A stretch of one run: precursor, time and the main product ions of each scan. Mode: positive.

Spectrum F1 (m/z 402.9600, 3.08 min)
```text
1. 385.2187/100
2. 283.2091/90
3. 387.9271/56
4. 386.0934/43
5. 384.2267/33
6. 284.2396/32
7. 386.8805/21
8. 393.9275/16
9. 357.3676/11
10. 361.0600/9
11. 356.2014/9
12. 358.2147/9
13. 326.0766/8
14. 367.2340/8
15. 325.0605/6
16. 297.2819/6
17. 359.0327/6
18. 375.1930/6
```

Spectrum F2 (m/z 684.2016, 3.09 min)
```text
1. 359.0278/100
2. 341.0174/47
3. 355.0699/40
4. 221.0838/29
5. 225.0423/23
6. 429.0880/20
7. 239.0940/19
8. 149.0443/15
9. 299.0615/13
10. 285.0095/13
11. 281.0501/10
12. 167.0553/9
13. 91.0578/6
14. 475.0069/6
15. 324.9918/5
16. 179.9140/5
17. 418.9951/5
18. 400.9863/5
```

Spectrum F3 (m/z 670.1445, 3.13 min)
```text
1. 653.1733/100
2. 652.4142/50
3. 651.5158/31
4. 661.1874/29
5. 626.3649/26
6. 583.3693/18
7. 608.2779/18
8. 642.3585/16
9. 623.4041/15
10. 571.4973/13
11. 572.4289/13
12. 634.3781/13
13. 637.1569/13
14. 485.4283/12
15. 627.1571/11
16. 663.6680/10
17. 451.3755/10
18. 580.3812/9
```

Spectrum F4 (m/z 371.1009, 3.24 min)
```text
1. 285.0091/100
2. 355.0695/41
3. 91.0574/15
4. 371.1022/14
5. 128.9533/10
6. 268.2635/8
7. 268.9790/6
8. 111.0443/6
9. 299.0620/5
10. 149.0447/5
11. 266.9967/4
12. 133.0857/4
13. 129.0544/4
14. 343.1099/3
15. 325.3303/3
16. 310.3085/3
17. 95.0860/2
18. 342.0989/2
```

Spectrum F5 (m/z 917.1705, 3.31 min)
```text
1. 899.2701/100
2. 888.0035/18
3. 900.3272/17
4. 881.6614/7
5. 892.0884/7
6. 829.4952/5
7. 873.4510/3
8. 305.1980/2
```

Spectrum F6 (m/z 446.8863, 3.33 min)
```text
1. 174.9377/100
2. 361.0247/31
3. 174.8958/21
4. 196.8766/19
5. 404.9401/17
6. 446.8881/15
7. 343.0150/13
8. 149.0446/11
9. 360.0259/11
10. 180.9041/10
11. 400.0478/7
12. 158.9623/7
13. 359.0227/6
14. 342.0175/6
15. 385.9776/5
16. 186.9090/5
17. 277.9521/5
18. 339.3282/5
```

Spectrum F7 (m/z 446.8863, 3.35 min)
```text
1. 431.0910/100
2. 174.8601/83
3. 430.1176/43
4. 429.2157/35
5. 310.9062/12
6. 428.1677/11
7. 332.8259/10
8. 343.0532/6
9. 411.0821/4
10. 342.0295/2
```

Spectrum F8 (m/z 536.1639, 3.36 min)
```text
1. 299.0614/100
2. 281.0508/61
3. 149.0447/44
4. 415.0360/36
5. 344.9762/24
6. 359.0281/15
7. 167.0553/15
8. 221.0842/11
9. 223.0634/9
10. 341.0172/8
11. 239.0949/5
12. 184.0732/4
13. 225.0426/4
14. 326.9650/3
```

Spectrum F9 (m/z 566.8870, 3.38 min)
```text
1. 184.0731/100
2. 158.9638/45
3. 104.1074/7
4. 524.1123/4
5. 524.4496/4
6. 465.4030/3
7. 331.0573/3
8. 444.4541/3
9. 235.2497/3
10. 126.0248/3
11. 229.1848/3
12. 176.1729/3
13. 225.9339/3
14. 249.9947/3
15. 250.8842/3
16. 530.2816/3
17. 303.2321/3
18. 203.2240/3
```

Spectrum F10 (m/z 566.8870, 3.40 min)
```text
1. 430.9216/100
2. 549.3110/31
3. 548.3337/23
4. 184.0545/12
5. 507.2608/6
6. 523.3853/6
7. 557.6085/5
8. 550.4148/4
9. 522.4074/4
10. 530.2765/4
11. 531.4109/4
12. 453.1233/3
13. 558.4308/3
14. 425.3473/3
15. 505.2808/2
```

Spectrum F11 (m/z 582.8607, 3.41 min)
```text
1. 184.0731/100
2. 174.9388/4
3. 185.0761/4
4. 189.1401/3
5. 347.9814/3
6. 106.8672/3
7. 370.9003/2
8. 309.7944/2
9. 372.6541/2
10. 221.2155/2
11. 235.2615/2
12. 558.7205/2
13. 328.9262/2
14. 103.0339/2
15. 299.8271/2
16. 253.9761/2
17. 149.9703/2
```

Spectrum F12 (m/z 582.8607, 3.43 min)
```text
1. 446.8510/100
2. 564.3682/92
3. 565.3295/65
4. 184.0574/61
5. 573.7621/44
6. 566.4252/23
7. 539.4005/20
8. 571.2959/19
9. 283.2257/15
10. 537.4188/14
11. 546.7742/14
12. 569.8040/14
13. 523.6376/13
14. 540.3137/12
15. 547.4742/9
16. 562.3798/9
17. 441.2917/9
18. 511.0607/8
```

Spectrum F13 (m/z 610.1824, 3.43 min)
```text
1. 355.0695/100
2. 285.0092/36
3. 221.0841/25
4. 299.0612/21
5. 239.0945/15
6. 281.0508/13
7. 149.0447/12
8. 184.0731/11
9. 400.9839/9
10. 415.0361/7
11. 344.9760/7
12. 418.9943/7
13. 91.0574/5
14. 167.0553/4
15. 268.9777/3
16. 225.0431/2
```

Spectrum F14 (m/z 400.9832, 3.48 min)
```text
1. 300.1518/100
2. 383.2794/100
3. 385.9714/93
4. 299.1531/51
5. 391.8252/43
6. 382.3669/35
7. 283.2842/34
8. 301.1876/29
9. 311.2547/21
10. 384.1921/19
11. 184.0532/16
12. 373.3321/13
13. 284.2479/13
14. 199.1426/11
15. 365.2438/10
16. 322.9305/10
17. 200.0090/10
18. 345.1648/10
```

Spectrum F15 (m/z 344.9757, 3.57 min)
```text
1. 327.1158/100
2. 326.0954/18
3. 328.9571/17
4. 328.1122/11
5. 313.2418/4
6. 309.0975/3
7. 315.0478/2
8. 285.0611/2
```

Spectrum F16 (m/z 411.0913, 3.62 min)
```text
1. 393.3143/100
2. 274.8830/65
3. 394.2596/32
4. 369.3033/28
5. 401.9314/16
6. 375.1755/13
7. 392.3259/12
8. 367.2547/12
9. 402.8725/10
10. 352.6736/7
11. 350.9063/7
12. 241.2436/6
13. 365.3111/6
14. 237.1513/5
15. 239.2117/5
16. 293.1941/5
17. 348.4234/5
18. 238.2801/5
```

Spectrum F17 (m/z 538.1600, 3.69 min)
```text
1. 521.1077/100
2. 505.0885/38
3. 520.1202/16
4. 282.9904/12
5. 281.0001/9
6. 184.0150/6
7. 281.9944/5
8. 521.7189/3
```

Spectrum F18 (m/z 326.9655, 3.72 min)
```text
1. 326.9620/100
2. 98.9842/67
3. 233.0360/12
4. 308.0615/9
5. 153.0697/8
6. 285.0091/8
7. 174.9922/7
8. 251.0468/6
9. 309.0642/3
10. 268.9781/3
11. 229.1004/2
12. 228.0939/2
13. 286.0107/2
14. 109.1015/2
15. 311.9400/2
16. 267.2704/1
17. 152.0620/1
18. 171.0806/1
```

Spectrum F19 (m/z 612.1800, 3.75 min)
```text
1. 357.0671/100
2. 355.0697/64
3. 356.0698/37
4. 285.0095/31
5. 221.0842/28
6. 287.0067/27
7. 149.0446/22
8. 299.0611/20
9. 239.0953/16
10. 286.0097/15
11. 301.0591/13
12. 223.0810/11
13. 417.0336/11
14. 402.9810/11
15. 184.0727/10
16. 281.0512/10
17. 420.9933/9
18. 300.0612/8
```

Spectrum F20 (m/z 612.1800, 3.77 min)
```text
1. 357.0489/100
2. 355.0361/56
3. 356.0394/41
4. 579.1657/10
5. 595.2480/9
6. 594.3106/7
7. 281.0745/6
8. 221.0629/6
9. 283.0800/6
10. 373.0694/6
11. 371.1799/3
12. 282.1446/2
13. 358.0202/2
14. 223.1288/2
```

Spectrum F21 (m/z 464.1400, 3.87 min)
```text
1. 447.1213/100
2. 446.1212/65
3. 458.1692/24
4. 451.4880/17
5. 455.7470/14
6. 454.1408/9
7. 459.1299/9
8. 454.9538/7
9. 436.4955/7
10. 450.1110/6
11. 449.2330/6
12. 428.4118/6
13. 358.2590/6
14. 326.1728/6
15. 452.6930/5
16. 406.3472/5
17. 359.2003/5
18. 394.3909/5
```

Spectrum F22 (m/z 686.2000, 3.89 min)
```text
1. 431.1093/100
2. 429.1718/34
3. 430.0822/34
4. 357.1288/17
5. 355.1951/9
6. 343.0456/8
7. 340.9787/8
8. 669.3107/8
9. 668.5294/7
10. 342.3340/6
11. 675.9916/5
12. 356.1575/4
13. 651.4045/4
14. 578.0191/4
15. 652.4935/3
16. 207.1249/2
17. 653.2261/2
```

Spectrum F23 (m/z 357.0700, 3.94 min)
```text
1. 339.2507/100
2. 348.7136/94
3. 268.9552/38
4. 245.1320/28
5. 347.9948/24
6. 340.2022/17
7. 267.0262/15
8. 341.1487/14
9. 338.4160/12
10. 227.1621/11
11. 254.2681/10
12. 327.0218/9
13. 115.0433/9
14. 268.0234/9
15. 133.0374/9
16. 285.2684/9
17. 329.2739/9
18. 311.2838/7
```

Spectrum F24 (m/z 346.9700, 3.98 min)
```text
1. 108.0442/100
2. 329.0514/33
3. 311.0408/9
4. 109.0476/8
5. 239.0808/7
6. 269.9777/7
7. 254.0440/5
8. 271.9581/3
```

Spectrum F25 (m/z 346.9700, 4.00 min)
```text
1. 329.1602/100
2. 108.0560/15
3. 328.2349/13
4. 330.2004/11
5. 338.0774/6
6. 311.1451/6
7. 338.8507/5
8. 302.8171/4
9. 240.0650/4
10. 239.1195/3
11. 287.2756/3
12. 325.0292/3
13. 326.9748/2
14. 245.1325/2
15. 231.0449/2
```

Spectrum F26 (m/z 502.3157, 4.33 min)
```text
1. 484.2362/100
2. 485.3271/100
3. 361.2926/46
4. 493.1478/44
5. 496.3589/44
6. 494.1406/31
7. 459.2742/25
8. 466.1072/17
9. 467.2927/16
10. 415.1434/10
11. 373.1511/10
12. 420.6886/10
13. 472.4332/9
14. 442.3395/9
15. 458.3039/9
16. 281.0854/9
17. 456.2510/8
18. 388.9079/8
```

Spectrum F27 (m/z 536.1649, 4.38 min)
```text
1. 299.0613/100
2. 281.0508/61
3. 149.0447/44
4. 415.0358/34
5. 344.9760/25
6. 359.0280/15
7. 167.0552/15
8. 221.0843/9
9. 223.0634/9
10. 341.0175/7
11. 239.0948/5
12. 326.9655/3
13. 225.0423/3
```

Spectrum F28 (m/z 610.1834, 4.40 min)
```text
1. 285.0090/100
2. 355.0692/79
3. 221.0840/44
4. 299.0612/42
5. 149.0445/33
6. 239.0944/26
7. 281.0506/22
8. 400.9837/20
9. 418.9940/17
10. 344.9755/16
11. 91.0573/14
12. 167.0551/11
13. 268.9777/8
14. 225.0425/6
15. 266.9970/4
16. 415.0351/4
17. 339.0372/3
18. 359.0277/3
```

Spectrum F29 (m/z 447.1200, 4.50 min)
```text
1. 431.1153/100
2. 174.8970/15
3. 429.2743/14
4. 430.1726/7
5. 343.0578/5
6. 417.1057/5
7. 428.2395/3
8. 438.8628/3
9. 297.1433/3
10. 437.9353/2
11. 311.0440/2
```

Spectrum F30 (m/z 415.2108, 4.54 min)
```text
1. 119.0284/100
2. 295.0930/22
3. 397.2193/19
4. 406.8729/13
5. 133.0309/9
6. 406.1561/9
7. 126.9894/7
8. 280.0732/7
9. 277.0525/7
10. 398.1776/6
11. 327.1333/6
12. 247.1118/5
13. 279.0671/5
14. 91.0512/4
15. 177.1387/3
16. 309.1650/3
17. 409.7545/3
18. 151.0768/3
```

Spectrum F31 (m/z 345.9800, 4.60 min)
```text
1. 108.0442/100
2. 328.0504/81
3. 310.0406/21
4. 268.9782/19
5. 270.9575/7
6. 239.0809/6
7. 253.0605/5
8. 328.0869/4
9. 311.0227/3
10. 294.9910/3
11. 317.0913/2
12. 258.0294/2
```

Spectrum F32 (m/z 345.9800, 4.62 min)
```text
1. 328.0749/100
2. 329.1530/15
3. 327.2700/12
4. 302.0718/7
5. 108.0223/6
6. 239.1241/5
7. 310.2173/3
8. 329.9473/2
```

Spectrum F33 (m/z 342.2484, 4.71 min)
```text
1. 325.1720/100
2. 327.0406/13
3. 324.1994/11
4. 325.7812/7
5. 239.1593/4
6. 295.1945/3
7. 296.2279/2
8. 307.2393/2
```

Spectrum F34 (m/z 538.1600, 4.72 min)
```text
1. 301.0587/100
2. 299.0614/86
3. 149.0448/66
4. 283.0481/63
5. 417.0341/59
6. 281.0509/57
7. 300.0621/43
8. 346.9740/31
9. 282.0515/23
10. 167.0552/20
11. 361.0251/20
12. 521.9182/19
13. 151.0415/17
14. 344.9756/13
15. 460.9511/12
16. 221.0845/12
17. 522.9169/11
18. 359.0282/10
```

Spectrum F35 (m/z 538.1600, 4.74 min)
```text
1. 521.1675/100
2. 505.1163/43
3. 520.3572/15
4. 283.0143/13
5. 281.0231/11
6. 282.0227/5
7. 503.8474/4
8. 519.4454/3
```

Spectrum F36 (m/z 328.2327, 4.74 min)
```text
1. 268.9780/100
2. 310.0405/77
3. 233.0362/21
4. 170.0017/18
5. 293.0141/14
6. 153.0695/13
7. 251.0462/9
8. 267.9950/9
9. 294.9932/7
10. 328.2279/6
11. 310.3105/6
12. 312.9381/6
13. 313.9415/5
14. 234.0376/4
15. 270.9577/4
16. 281.2227/3
17. 232.7880/3
18. 325.9575/3
```

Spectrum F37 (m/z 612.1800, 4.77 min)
```text
1. 357.0669/100
2. 355.0694/64
3. 356.0699/38
4. 221.0841/28
5. 285.0093/26
6. 287.0063/22
7. 149.0446/19
8. 299.0614/18
9. 239.0947/15
10. 301.0590/15
11. 402.9818/13
12. 286.0087/12
13. 281.0515/11
14. 417.0350/11
15. 223.0808/10
16. 420.9935/9
17. 91.0573/9
18. 222.0849/8
```

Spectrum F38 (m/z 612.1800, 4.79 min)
```text
1. 357.0452/100
2. 355.0388/53
3. 356.0329/34
4. 594.3178/12
5. 595.3050/11
6. 579.1898/9
7. 373.1281/6
8. 281.0215/6
9. 600.7035/4
10. 221.0335/4
11. 283.0608/3
12. 371.0623/3
13. 444.2732/3
14. 372.1247/3
15. 602.6584/2
16. 223.0799/2
```

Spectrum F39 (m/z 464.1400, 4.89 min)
```text
1. 322.8251/100
2. 404.9391/71
3. 180.8943/47
4. 446.0029/30
5. 306.8525/20
6. 164.9200/14
7. 184.0735/12
8. 406.9240/11
9. 428.9812/9
10. 162.0268/9
11. 174.8379/8
12. 318.7161/8
13. 114.0126/7
14. 138.9376/7
15. 208.2433/7
```

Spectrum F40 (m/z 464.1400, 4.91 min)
```text
1. 447.1614/100
2. 446.1447/75
3. 429.1671/30
4. 452.7293/17
5. 455.1285/13
6. 458.0085/7
7. 434.2354/7
8. 407.4790/7
9. 428.2637/5
10. 416.2496/4
11. 456.5460/4
12. 459.3836/4
13. 184.0801/4
14. 404.0588/3
15. 359.1621/3
16. 389.2462/3
17. 402.2422/3
18. 420.0613/3
```

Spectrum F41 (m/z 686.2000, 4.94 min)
```text
1. 431.0912/100
2. 430.0755/41
3. 429.0671/40
4. 355.1317/17
5. 342.0963/13
6. 669.3616/12
7. 668.4287/11
8. 343.0540/11
9. 357.0269/11
10. 674.2676/6
11. 341.1331/5
12. 659.6510/5
13. 356.1084/5
14. 661.5129/4
15. 295.1600/4
16. 446.2610/4
17. 674.8730/3
18. 677.6893/3
```

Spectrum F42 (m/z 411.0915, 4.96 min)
```text
1. 393.2067/100
2. 394.1989/43
3. 369.1432/26
4. 402.0228/16
5. 365.2331/15
6. 374.9759/14
7. 392.4083/10
8. 349.3615/8
9. 273.2052/8
10. 376.1421/8
11. 399.4727/8
12. 351.1168/7
13. 367.2837/7
14. 383.1812/7
15. 350.1877/7
16. 269.1720/6
17. 213.1527/6
18. 398.4910/6
```

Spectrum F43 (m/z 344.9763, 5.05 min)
```text
1. 327.1275/100
2. 328.1736/51
3. 326.1156/18
4. 329.0150/15
5. 309.2507/5
6. 283.1698/4
7. 315.0116/4
8. 151.0865/4
9. 300.1324/4
10. 336.0232/3
11. 299.2251/3
12. 301.3226/3
13. 203.1431/2
14. 285.1465/2
```

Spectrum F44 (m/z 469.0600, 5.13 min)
```text
1. 355.0491/100
2. 451.2134/23
3. 334.9323/13
4. 460.4003/12
5. 452.1837/8
6. 450.3108/7
7. 439.2494/3
8. 425.1995/3
9. 416.1556/3
10. 442.0180/3
11. 428.0057/2
12. 433.2766/2
13. 337.0481/2
14. 363.3286/2
15. 317.0735/2
16. 459.3957/2
17. 399.2335/2
```

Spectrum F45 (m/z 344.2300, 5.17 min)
```text
1. 267.9076/100
2. 326.0721/96
3. 285.9000/36
4. 173.9000/29
5. 268.9782/18
6. 249.8975/15
7. 244.9059/14
8. 333.8481/13
9. 226.8955/13
10. 155.8883/13
11. 285.0092/12
12. 286.8951/11
13. 268.8860/9
14. 174.8981/9
15. 225.8971/8
16. 308.0619/7
17. 191.9105/6
18. 250.8951/5
```

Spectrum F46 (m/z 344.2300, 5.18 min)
```text
1. 327.1885/100
2. 326.0721/89
3. 249.8886/27
4. 302.9102/11
5. 327.9257/11
6. 250.8330/7
7. 303.8526/7
8. 267.8867/4
9. 313.9311/3
10. 302.1192/2
```

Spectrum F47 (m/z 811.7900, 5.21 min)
```text
1. 770.7456/100
2. 530.8647/22
3. 788.7959/17
4. 489.9273/5
```

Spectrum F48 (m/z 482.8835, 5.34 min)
```text
1. 465.8541/100
2. 465.2407/11
3. 464.0613/7
4. 441.8696/4
5. 466.4988/4
```

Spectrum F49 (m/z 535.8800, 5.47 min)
```text
1. 494.8354/100
2. 519.1395/81
3. 493.8554/37
4. 503.0908/34
5. 512.8443/25
6. 281.0069/20
7. 475.8735/10
8. 511.8388/8
9. 518.3293/6
10. 474.9187/5
11. 517.2034/3
12. 492.8437/2
```

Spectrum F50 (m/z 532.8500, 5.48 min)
```text
1. 491.8123/100
2. 490.8407/44
3. 509.8126/25
4. 508.8555/11
5. 515.1678/4
6. 489.8684/4
7. 516.0066/3
8. 524.8401/2
```

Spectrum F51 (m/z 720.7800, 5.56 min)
```text
1. 439.8788/100
2. 703.9306/35
3. 703.2324/30
4. 158.9500/27
5. 606.9930/20
6. 626.8257/19
7. 677.1088/14
8. 679.9562/8
9. 702.4830/7
10. 597.5030/7
11. 689.5611/6
12. 554.4310/6
13. 684.5080/6
14. 575.4498/6
15. 693.5375/6
16. 473.1453/6
17. 644.8586/6
18. 660.4671/5
```

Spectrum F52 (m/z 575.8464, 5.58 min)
```text
1. 559.0048/100
2. 158.9019/96
3. 558.2339/47
4. 534.7935/46
5. 557.3099/20
6. 462.0838/15
7. 540.3634/12
8. 552.8517/9
9. 562.9028/8
10. 481.8368/8
11. 566.9279/5
12. 541.3104/5
13. 522.2551/5
14. 461.1547/5
15. 532.4407/5
16. 439.9856/5
17. 553.9054/4
18. 545.4629/3
```

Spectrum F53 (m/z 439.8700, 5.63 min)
```text
1. 158.9276/100
2. 398.8642/83
3. 422.2630/16
4. 416.8649/13
5. 397.9058/12
6. 345.9019/9
7. 421.1009/9
8. 344.8147/8
9. 325.9352/7
10. 423.2618/5
11. 404.1763/4
12. 325.0366/3
13. 379.9256/3
14. 415.8534/3
15. 430.4913/2
16. 405.2539/2
17. 397.0297/2
18. 362.9393/2
```

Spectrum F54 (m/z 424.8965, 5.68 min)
```text
1. 158.9183/100
2. 407.1980/33
3. 406.1499/23
4. 383.9357/9
5. 311.1218/7
6. 388.0271/7
7. 330.8941/6
8. 408.2182/5
9. 389.0487/4
10. 310.1796/4
11. 365.0744/4
12. 416.2589/4
13. 395.3533/3
14. 402.0168/3
15. 330.2346/2
```

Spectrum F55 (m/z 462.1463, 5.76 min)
```text
1. 445.0966/100
2. 444.0618/42
3. 367.9278/32
4. 420.8506/20
5. 427.1867/12
6. 348.0463/9
7. 385.8361/8
8. 453.3904/7
9. 119.1106/6
10. 438.8794/5
11. 402.0228/5
12. 426.2618/5
13. 120.0964/4
14. 403.0454/3
15. 452.6917/3
16. 445.9617/3
17. 432.3082/3
18. 429.1455/2
```

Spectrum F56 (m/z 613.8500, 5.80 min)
```text
1. 572.8492/100
2. 590.8347/25
3. 595.8961/21
4. 358.0606/17
5. 357.1246/14
6. 596.8912/13
7. 356.0876/8
8. 355.0455/5
9. 500.1156/4
10. 359.0743/4
11. 499.1059/3
12. 553.9576/3
13. 571.9189/2
```

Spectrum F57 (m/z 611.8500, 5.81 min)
```text
1. 356.0695/100
2. 355.0691/90
3. 357.0668/61
4. 285.0088/45
5. 221.0839/36
6. 286.0092/27
7. 299.0612/24
8. 149.0447/22
9. 239.0947/21
10. 300.0621/18
11. 281.0503/16
12. 287.0061/15
13. 167.0546/10
14. 301.0582/10
15. 401.9835/10
16. 222.0848/9
17. 282.0514/8
18. 416.0345/7
```

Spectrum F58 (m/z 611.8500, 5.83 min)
```text
1. 570.8437/100
2. 356.0464/87
3. 355.0580/77
4. 357.0590/50
5. 594.8846/28
6. 588.8480/15
7. 594.0997/13
8. 569.8172/7
9. 221.0864/6
10. 593.3753/5
11. 578.1568/5
12. 282.0542/5
13. 371.1693/5
14. 579.2698/5
15. 372.1238/4
16. 281.1219/4
17. 587.8492/3
18. 222.1347/3
```

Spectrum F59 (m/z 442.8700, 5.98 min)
```text
1. 401.8755/100
2. 158.9239/59
3. 419.8432/24
4. 425.2434/17
5. 413.2088/16
6. 424.2265/11
7. 400.7443/7
8. 383.1237/6
9. 348.8810/5
10. 426.1847/4
11. 328.9690/4
12. 309.2728/2
13. 348.0289/2
```

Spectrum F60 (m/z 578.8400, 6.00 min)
```text
1. 561.1688/100
2. 158.8911/63
3. 562.0038/40
4. 560.3218/26
5. 549.1352/25
6. 537.9348/20
7. 465.0751/16
8. 569.5337/11
9. 533.2612/11
10. 570.7844/7
11. 563.2155/7
12. 420.3329/7
13. 543.4216/7
14. 484.6576/6
15. 555.9347/5
16. 519.0363/4
17. 547.9338/4
18. 464.4699/4
```

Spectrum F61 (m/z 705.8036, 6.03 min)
```text
1. 611.8596/100
2. 158.9134/93
3. 688.3260/91
4. 687.4731/56
5. 591.9230/55
6. 664.8510/51
7. 689.0024/51
8. 424.9080/43
9. 646.1559/22
10. 697.0430/18
11. 568.6188/18
12. 569.8752/18
13. 184.0953/17
14. 661.3279/17
15. 590.5588/12
16. 509.5148/12
17. 546.8794/11
18. 410.2490/10
```

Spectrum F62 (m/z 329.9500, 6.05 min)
```text
1. 312.0677/100
2. 311.2370/47
3. 288.8635/36
4. 312.9677/32
5. 215.9783/8
6. 253.2172/8
7. 254.0809/7
8. 295.1502/6
9. 321.2415/6
10. 293.1030/5
11. 286.1620/4
12. 306.9042/4
13. 270.1707/4
14. 320.3755/4
15. 256.0941/4
16. 268.2189/4
17. 283.1736/3
18. 284.1693/3
```

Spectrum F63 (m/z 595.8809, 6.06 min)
```text
1. 108.0443/100
2. 502.1013/30
3. 578.0058/15
4. 577.1512/14
5. 503.0946/14
6. 487.1007/7
7. 472.4312/7
8. 521.5651/7
9. 495.5387/7
10. 100.9570/6
11. 140.9662/6
```

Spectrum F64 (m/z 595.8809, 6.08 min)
```text
1. 554.8732/100
2. 578.9653/53
3. 572.8447/23
4. 577.4565/20
5. 578.2597/19
6. 482.0730/9
7. 503.0963/9
8. 502.1854/9
9. 554.0435/4
10. 552.3760/4
11. 560.3446/4
12. 551.3940/4
13. 535.7812/3
14. 587.0081/3
```

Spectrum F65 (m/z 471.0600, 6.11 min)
```text
1. 357.0238/100
2. 336.9578/12
3. 376.8410/11
4. 454.8937/10
5. 453.9240/9
6. 453.0418/7
7. 377.8241/4
8. 441.2861/3
9. 394.8221/2
10. 429.8451/2
11. 411.0938/2
12. 463.4370/2
```

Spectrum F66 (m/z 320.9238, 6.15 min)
```text
1. 303.1604/100
2. 303.9566/70
3. 302.1812/41
4. 312.2247/24
5. 275.0944/19
6. 285.1878/14
7. 209.0356/14
8. 257.0869/12
9. 251.1415/12
10. 261.1100/12
11. 210.8735/11
12. 286.0236/10
13. 311.2274/9
14. 293.2124/9
15. 226.9668/9
16. 291.1179/9
17. 249.1131/8
18. 215.1315/7
```

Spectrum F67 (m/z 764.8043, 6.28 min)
```text
1. 723.8174/100
2. 747.7186/64
3. 746.3814/54
4. 650.4082/24
5. 184.0720/15
6. 705.3967/14
7. 756.1118/13
8. 707.4429/12
9. 651.1116/10
10. 628.4713/9
11. 601.2797/9
12. 483.0524/9
13. 751.8814/8
14. 621.1670/8
15. 693.2115/8
16. 578.9998/8
17. 728.5698/8
18. 632.7947/8
```

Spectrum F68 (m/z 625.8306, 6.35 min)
```text
1. 584.8097/100
2. 602.8045/29
3. 608.2113/12
4. 609.1079/11
5. 512.1519/3
6. 607.3930/2
```

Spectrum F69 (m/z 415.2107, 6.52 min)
```text
1. 119.0161/100
2. 397.0220/28
3. 295.0933/22
4. 397.9716/12
5. 277.0812/7
6. 126.9547/6
7. 398.8592/6
8. 133.0637/5
9. 279.0323/5
10. 379.2509/3
11. 373.8546/3
12. 406.7394/3
13. 406.1025/3
14. 91.0456/3
15. 247.1980/2
16. 301.0832/2
17. 374.9293/2
18. 327.0145/2
```

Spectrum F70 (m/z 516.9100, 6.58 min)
```text
1. 376.8869/100
2. 494.8382/52
3. 400.8507/51
4. 399.8674/50
5. 358.8760/33
6. 375.8892/27
7. 207.9508/17
8. 282.8997/17
9. 394.8966/16
10. 470.8734/16
11. 305.8809/16
12. 418.8617/15
13. 512.8490/14
14. 264.8889/11
15. 476.8283/11
16. 281.9030/10
17. 263.8917/8
18. 357.8774/8
```

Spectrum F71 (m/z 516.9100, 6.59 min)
```text
1. 475.8372/100
2. 493.8033/21
3. 499.8958/21
4. 499.1587/17
5. 474.9136/9
6. 498.2196/9
7. 507.9494/3
8. 402.9930/3
9. 481.2109/3
10. 471.3566/2
11. 487.2046/2
12. 457.0542/2
13. 482.1439/2
14. 486.2499/2
```

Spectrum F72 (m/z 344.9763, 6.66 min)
```text
1. 327.1463/100
2. 326.1491/32
3. 329.0417/12
4. 328.2009/12
5. 315.0917/4
6. 313.1513/4
7. 285.1963/3
8. 301.2297/3
9. 299.2283/3
10. 309.2939/3
11. 288.2285/3
12. 255.1678/2
13. 283.2200/2
```

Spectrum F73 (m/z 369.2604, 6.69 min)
```text
1. 299.1372/100
2. 255.1138/95
3. 351.1816/34
4. 209.0691/26
5. 165.0371/24
6. 195.0340/18
7. 326.9551/12
8. 281.0118/7
9. 352.3116/7
10. 241.0899/6
11. 247.2046/6
12. 323.2695/6
13. 309.0895/5
14. 275.1166/4
15. 328.0560/4
16. 277.1096/4
17. 333.2794/4
18. 293.1124/3
```

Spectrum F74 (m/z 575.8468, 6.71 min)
```text
1. 158.9003/100
2. 559.0719/65
3. 558.2122/60
4. 557.2865/49
5. 535.0137/24
6. 539.1182/17
7. 462.1961/13
8. 515.4479/13
9. 545.2975/13
10. 540.2780/12
11. 461.3355/11
12. 567.2961/10
13. 566.5781/10
14. 532.2867/9
15. 553.0529/8
16. 546.1691/8
17. 530.0849/7
18. 531.2633/7
```

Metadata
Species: Homo sapiens
Mass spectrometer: LTQ Orbitrap Velos
Preparation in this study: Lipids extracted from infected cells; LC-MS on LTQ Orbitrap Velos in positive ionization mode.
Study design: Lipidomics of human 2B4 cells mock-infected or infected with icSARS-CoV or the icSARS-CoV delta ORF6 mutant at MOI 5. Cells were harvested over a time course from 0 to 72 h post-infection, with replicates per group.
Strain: 2B4
Dose: MOI 5
Material: cells
Method: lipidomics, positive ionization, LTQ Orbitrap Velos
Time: 24 h post-infection
Treatment: icSARS-CoV delta ORF6 mutant infection
Project: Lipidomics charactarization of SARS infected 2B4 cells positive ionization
